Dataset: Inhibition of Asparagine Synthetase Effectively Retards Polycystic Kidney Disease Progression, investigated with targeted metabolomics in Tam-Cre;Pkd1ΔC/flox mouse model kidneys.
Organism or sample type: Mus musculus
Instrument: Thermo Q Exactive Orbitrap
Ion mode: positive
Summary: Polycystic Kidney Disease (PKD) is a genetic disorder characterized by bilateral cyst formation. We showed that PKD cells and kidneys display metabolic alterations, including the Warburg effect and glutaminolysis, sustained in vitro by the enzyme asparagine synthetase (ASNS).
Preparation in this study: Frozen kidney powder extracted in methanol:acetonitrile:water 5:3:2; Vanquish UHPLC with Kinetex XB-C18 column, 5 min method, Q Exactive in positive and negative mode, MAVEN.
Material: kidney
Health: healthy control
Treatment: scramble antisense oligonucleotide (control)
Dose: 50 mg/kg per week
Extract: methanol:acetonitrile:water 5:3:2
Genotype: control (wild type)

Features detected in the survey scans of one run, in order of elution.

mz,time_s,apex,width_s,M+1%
97.076,187,1.0e6,2,-
144.982,187,7.5e5,11,-
110.020,187,1.5e6,2,-
136.087,188,4.6e5,14,8
152.082,188,1.5e5,14,-
137.082,188,1.4e5,6,-
134.071,188,9.3e4,4,-
522.436,188,2.4e5,2,31
755.531,188,8.4e4,2,85
128.118,188,1.4e6,2,-
110.071,188,1.3e6,2,-
123.079,188,1.2e6,2,-
126.103,188,1.1e6,5,-
101.071,188,1.0e6,4,-
111.092,188,8.6e5,2,-
733.519,189,1.0e5,2,81
538.519,189,7.6e4,9,-
568.340,189,2.0e5,8,46
97.076,190,1.1e6,6,-
711.505,190,1.5e5,2,72
110.522,190,1.3e5,2,-
689.492,191,1.3e5,3,74
691.970,191,8.7e4,2,67
110.020,191,1.4e6,4,-
669.957,192,7.6e4,2,73
667.479,192,1.6e5,2,97
110.071,193,1.2e6,4,-
100.063,193,1.9e5,1,-
128.118,193,1.3e6,5,-
126.103,193,8.8e5,4,-
101.071,193,8.0e5,4,-
645.466,193,2.5e5,2,53
647.943,193,1.0e5,2,75
623.453,194,2.5e5,2,67
110.020,194,1.4e6,2,-
128.118,195,1.2e6,2,-
181.145,195,1.3e5,2,-
611.185,195,4.9e5,13,62
628.195,195,2.6e5,2,45
601.440,195,2.4e5,2,66
770.561,195,1.4e5,28,-
603.917,195,1.1e5,2,61
685.204,195,8.0e4,13,-
579.426,196,2.5e5,2,-
87.092,196,1.4e6,1,-
128.118,196,1.3e6,1,-
123.079,196,7.7e5,4,-
151.098,196,3.8e5,18,-
125.107,196,1.8e5,12,-
579.928,196,1.6e5,2,-
610.184,197,9.4e5,13,-
344.262,197,7.8e5,3,-
769.558,197,6.4e5,28,-
613.182,197,1.4e5,12,-
581.904,197,1.3e5,2,73
144.982,197,6.5e5,3,6
557.413,197,2.3e5,2,69
345.265,198,1.5e5,3,-
559.891,198,1.1e5,2,74
111.020,198,4.4e5,13,-
427.339,198,2.1e5,4,24
422.384,198,1.6e5,3,24
110.020,198,1.2e6,5,-
535.400,198,2.2e5,3,55
537.878,198,1.2e5,2,59
170.092,198,9.4e4,20,-
104.107,199,1.1e5,1,-
513.387,199,3.2e5,2,52
684.203,199,1.5e5,14,-
515.865,199,1.3e5,2,-
140.082,200,1.7e6,3,-
136.087,200,3.6e5,3,-
87.092,200,1.9e6,3,-
128.118,200,1.7e6,3,-
97.076,200,1.3e6,4,-
123.079,200,1.3e6,2,-
163.098,200,1.1e6,18,-
126.103,200,1.1e6,2,-
111.092,200,1.0e6,4,5
101.071,200,9.0e5,3,-
112.087,200,6.7e5,6,6
70.065,200,5.9e5,1,-
99.092,200,4.9e5,4,-
96.068,200,3.7e5,3,-
138.103,200,3.4e5,4,-
167.129,200,3.3e5,17,-
176.106,200,3.1e5,10,-
129.066,200,3.1e5,4,-
82.053,200,2.2e5,3,-
109.076,200,2.2e5,10,-
76.039,200,2.1e5,4,-
101.108,200,2.1e5,4,-
148.087,200,1.8e5,18,-
121.064,200,1.7e5,4,-
135.079,200,1.6e5,3,-
138.066,200,1.5e5,3,-
120.056,200,1.4e5,18,-
154.097,200,1.4e5,22,-
142.098,200,1.3e5,4,-
84.056,200,8.9e4,5,-
149.095,200,8.9e4,3,-
108.056,200,8.7e4,3,-
119.082,200,7.8e4,4,-
131.082,200,3.2e5,4,-
72.081,200,2.5e5,5,-
134.071,200,1.0e5,4,-
491.374,201,1.9e5,2,49
493.852,201,1.2e5,2,62
87.092,201,1.7e6,2,-
97.076,201,1.1e6,1,-
126.103,201,9.7e5,1,-
125.107,201,2.5e5,4,-
110.522,201,8.9e4,1,-
123.079,202,1.0e6,3,-
144.982,202,6.7e5,5,5
110.522,203,1.2e5,2,-
128.118,203,9.8e5,1,-
87.092,204,1.6e6,4,-
110.071,204,1.3e6,11,-
97.076,204,1.1e6,4,-
126.103,204,1.1e6,4,8
115.087,204,1.4e5,7,-
117.066,204,1.0e5,2,-
124.051,204,7.9e4,2,-
101.071,204,1.1e6,3,-
557.095,204,1.7e5,7,43
541.121,204,2.9e5,8,40
454.293,204,2.4e5,10,22
519.139,204,1.6e5,7,40
540.159,204,1.5e5,8,-
74.096,204,7.7e5,3,3
101.071,205,9.9e5,3,-
129.122,205,1.1e5,4,-
793.529,205,9.6e4,5,-
564.197,205,8.8e4,7,-
543.117,206,7.8e4,7,-
123.079,206,1.3e6,3,-
97.076,206,1.2e6,5,-
128.118,206,1.2e6,1,-
95.061,206,6.9e5,8,5
175.098,206,1.6e5,4,-
144.982,207,6.0e5,1,-
110.522,207,1.0e5,6,-
429.373,208,9.5e4,7,-
144.982,208,6.1e5,2,-
123.079,208,1.4e6,3,7
122.071,208,4.2e5,1,-
680.480,208,3.2e5,8,-
664.457,208,1.0e5,8,-
685.436,209,4.2e5,11,-
708.512,209,1.7e5,10,48
663.454,209,2.6e5,6,-
681.484,209,1.6e5,8,27
310.310,209,1.3e5,2,19
128.118,210,1.1e6,6,-
111.092,210,8.3e5,4,-
101.071,210,7.0e5,1,-
430.381,210,2.0e5,6,34
706.496,210,1.7e5,4,51
196.156,210,1.0e5,3,-
180.124,210,9.4e4,9,-
166.134,210,9.4e4,3,-
161.082,211,3.7e5,11,9
174.090,211,1.3e5,20,-
175.098,211,1.9e5,4,-
176.093,211,1.1e5,4,-
110.020,211,1.1e6,5,-
111.020,211,4.1e5,10,-
686.439,211,1.9e5,10,-
110.522,212,1.0e5,3,-
594.494,212,1.2e5,2,31
640.195,212,9.6e4,4,-
480.426,212,9.6e4,6,29
803.249,213,1.9e5,4,-
190.109,213,1.7e5,18,-
178.109,213,1.5e5,18,-
188.093,213,1.1e5,7,-
204.124,213,9.2e4,19,-
178.134,213,7.7e4,14,-
126.103,213,1.1e6,9,-
782.189,213,8.3e5,4,-
101.071,213,7.1e5,5,-
112.087,213,6.9e5,10,-
151.098,213,4.3e5,25,-
784.186,213,2.6e5,4,-
741.195,213,2.4e5,4,-
743.194,213,1.2e5,3,-
139.098,213,1.0e5,4,-
128.082,213,8.4e4,5,-
568.478,213,8.4e4,2,-
164.118,213,8.0e4,26,-
87.092,214,1.5e6,3,-
123.079,214,1.4e6,4,-
97.076,214,1.1e6,3,5
111.092,214,8.6e5,3,7
122.071,214,6.1e5,8,-
107.061,214,3.7e5,3,-
98.071,214,3.7e5,15,-
96.056,214,2.3e5,3,-
108.068,214,2.0e5,14,-
100.040,214,1.9e5,5,-
150.103,214,1.6e5,11,-
72.044,214,1.5e5,5,-
68.049,214,1.2e5,3,-
141.085,214,1.1e5,3,-
102.055,214,9.3e4,4,-
110.071,214,1.3e6,11,6
202.109,214,2.4e5,18,-
177.113,214,2.2e5,18,-
200.093,214,1.5e5,8,-
79.029,214,1.3e5,15,-
71.060,214,7.5e4,6,-
781.188,214,1.1e6,4,-
802.248,214,2.7e5,4,-
86.249,214,2.2e5,4,-
805.266,214,1.7e5,4,58
797.162,214,1.7e5,5,72
804.266,214,1.6e5,5,-
179.129,214,1.6e5,18,-
742.196,214,1.3e5,5,-
785.184,214,1.2e5,4,37
86.360,214,1.1e5,4,-
804.246,214,1.0e5,4,65
208.156,214,8.9e4,9,-
783.186,214,5.4e5,4,-
149.082,215,3.5e5,18,-
137.082,215,1.2e5,4,-
179.093,215,5.5e5,11,-
167.093,215,2.5e5,29,-
175.098,215,1.6e5,4,-
485.381,216,1.1e5,6,-
110.522,216,7.9e4,1,-
814.573,216,7.6e5,11,55
828.552,216,5.2e5,13,-
757.555,216,1.9e5,11,-
480.308,216,1.4e5,9,-
840.588,216,1.3e5,11,-
856.584,216,1.2e5,11,50
790.572,216,8.7e4,6,-
111.020,217,3.7e5,2,-
110.522,217,9.7e4,3,-
202.109,218,2.2e5,5,-
128.118,219,1.0e6,3,-
140.068,219,1.2e5,13,-
144.982,219,6.8e5,6,-
358.277,219,1.4e5,4,-
126.103,219,9.1e5,2,-
110.020,220,1.1e6,7,-
110.522,220,9.5e4,2,-
111.092,220,7.3e5,4,-
181.145,220,1.2e5,8,-
126.103,220,8.4e5,2,-
125.071,220,2.6e5,2,-
175.098,220,1.5e5,3,-
563.069,221,8.0e4,1,-
111.020,221,4.1e5,3,-
117.066,222,1.0e5,2,-
128.118,223,1.5e6,4,-
123.079,223,1.1e6,2,-
163.098,223,8.5e5,4,12
179.093,223,4.6e5,8,-
96.068,223,4.1e5,2,-
202.109,223,2.2e5,4,-
149.023,223,7.8e4,3,-
391.284,223,1.3e6,3,26
413.266,223,1.1e6,3,25
175.098,223,1.2e5,4,-
803.543,223,1.1e5,3,-
126.103,224,1.3e6,2,-
97.076,224,1.3e6,2,-
111.092,224,1.1e6,4,-
123.079,224,9.6e5,2,-
101.071,224,9.1e5,5,-
112.087,224,7.8e5,2,-
153.113,224,7.3e5,8,-
70.065,224,4.5e5,3,-
113.107,224,3.8e5,2,-
107.061,224,3.6e5,2,-
167.129,224,3.4e5,7,-
155.129,224,3.3e5,8,-
101.108,224,2.4e5,4,-
140.118,224,2.3e5,2,-
125.107,224,2.3e5,2,-
192.124,224,2.0e5,18,-
152.118,224,1.9e5,4,-
169.145,224,1.9e5,8,-
194.140,224,1.7e5,4,-
114.103,224,1.6e5,2,-
154.134,224,1.4e5,3,-
142.134,224,1.1e5,4,-
129.122,224,1.0e5,5,-
429.240,224,9.7e4,3,31
130.134,224,8.6e4,2,-
119.082,224,8.1e4,3,-
139.123,224,7.8e4,4,-
299.110,224,1.4e5,11,-
127.087,224,1.0e5,5,-
86.097,224,7.8e4,10,-
371.315,224,1.7e5,3,33
110.071,225,1.2e6,2,-
393.298,225,5.4e5,3,24
101.071,225,1.3e6,2,4
128.118,225,1.0e6,1,-
111.020,225,4.6e5,4,-
103.087,225,1.6e5,3,-
217.105,225,1.9e5,5,-
243.942,225,2.2e5,1,-
762.507,225,2.2e5,4,46
107.967,225,1.8e5,1,-
448.290,225,1.2e5,3,28
819.575,225,1.0e5,2,111
74.096,226,1.8e6,3,3
90.977,226,1.5e6,2,-
768.554,226,1.5e6,6,56
158.964,226,7.7e5,2,-
790.536,226,4.8e5,2,45
362.926,226,4.7e5,1,-
430.914,226,4.5e5,1,-
88.112,226,3.5e5,2,-
294.939,226,3.4e5,2,-
856.584,226,2.5e5,2,59
566.322,226,2.1e5,2,-
498.901,226,2.1e5,1,-
426.218,226,2.1e5,3,-
746.510,226,2.1e5,2,-
216.923,226,1.8e5,2,-
812.519,226,1.7e5,1,41
900.571,226,1.3e5,1,-
258.146,226,1.3e5,2,-
104.107,226,1.2e5,1,-
379.916,226,1.0e5,1,-
882.560,226,8.8e4,2,-
371.163,226,8.6e4,2,-
172.094,226,8.6e4,1,-
162.907,226,7.6e4,1,-
102.128,226,2.0e6,2,-
814.573,226,1.3e6,2,52
780.553,226,1.2e6,2,58
832.583,226,1.1e6,2,51
782.568,226,1.1e6,2,52
756.552,226,1.0e6,2,50
828.552,226,1.0e6,2,50
724.528,226,6.9e5,6,48
834.602,226,6.5e5,4,59
723.541,226,4.5e5,2,36
69.045,226,4.4e5,3,-
590.322,226,4.4e5,1,42
792.556,226,4.2e5,4,56
330.204,226,3.9e5,1,-
289.177,226,3.3e5,1,-
222.954,226,3.2e5,1,-
130.159,226,3.0e5,2,-
242.925,226,2.9e5,1,-
764.523,226,2.7e5,6,-
277.910,226,2.4e5,1,-
413.885,226,2.3e5,1,-
794.566,226,2.2e5,2,59
194.118,226,2.2e5,1,-
178.123,226,1.9e5,1,-
248.164,226,1.8e5,2,-
115.123,226,1.7e5,3,-
830.571,226,1.7e5,5,-
850.555,226,1.6e5,1,41
790.572,226,1.6e5,1,-
802.536,226,1.5e5,2,-
158.154,226,1.5e5,2,-
88.066,226,1.5e5,2,-
804.554,226,1.5e5,3,-
317.903,226,1.3e5,1,-
848.537,226,1.2e5,1,-
795.610,226,1.1e5,2,-
824.537,226,1.1e5,2,-
821.084,226,1.1e5,2,54
480.308,226,1.1e5,2,-
136.062,226,9.6e4,2,-
783.069,226,9.5e4,2,-
106.086,226,9.1e4,1,-
748.035,226,8.5e4,2,-
897.543,226,8.2e4,1,-
778.536,226,8.0e4,2,-
568.340,226,1.4e6,2,29
784.586,226,9.8e5,5,47
165.113,226,7.1e5,4,-
353.220,226,5.3e5,1,-
121.966,226,4.4e5,1,-
221.994,226,4.0e5,1,-
194.154,226,3.6e5,2,-
222.113,226,3.6e5,1,-
145.986,226,3.5e5,1,-
768.590,226,3.5e5,5,-
123.964,226,2.5e5,1,-
840.588,226,2.5e5,2,46
510.356,226,2.3e5,3,-
103.956,226,2.3e5,1,-
796.526,226,2.2e5,1,-
844.526,226,2.1e5,1,-
545.343,226,2.1e5,2,-
772.526,226,2.0e5,2,-
213.142,226,1.8e5,2,-
848.559,226,1.8e5,1,-
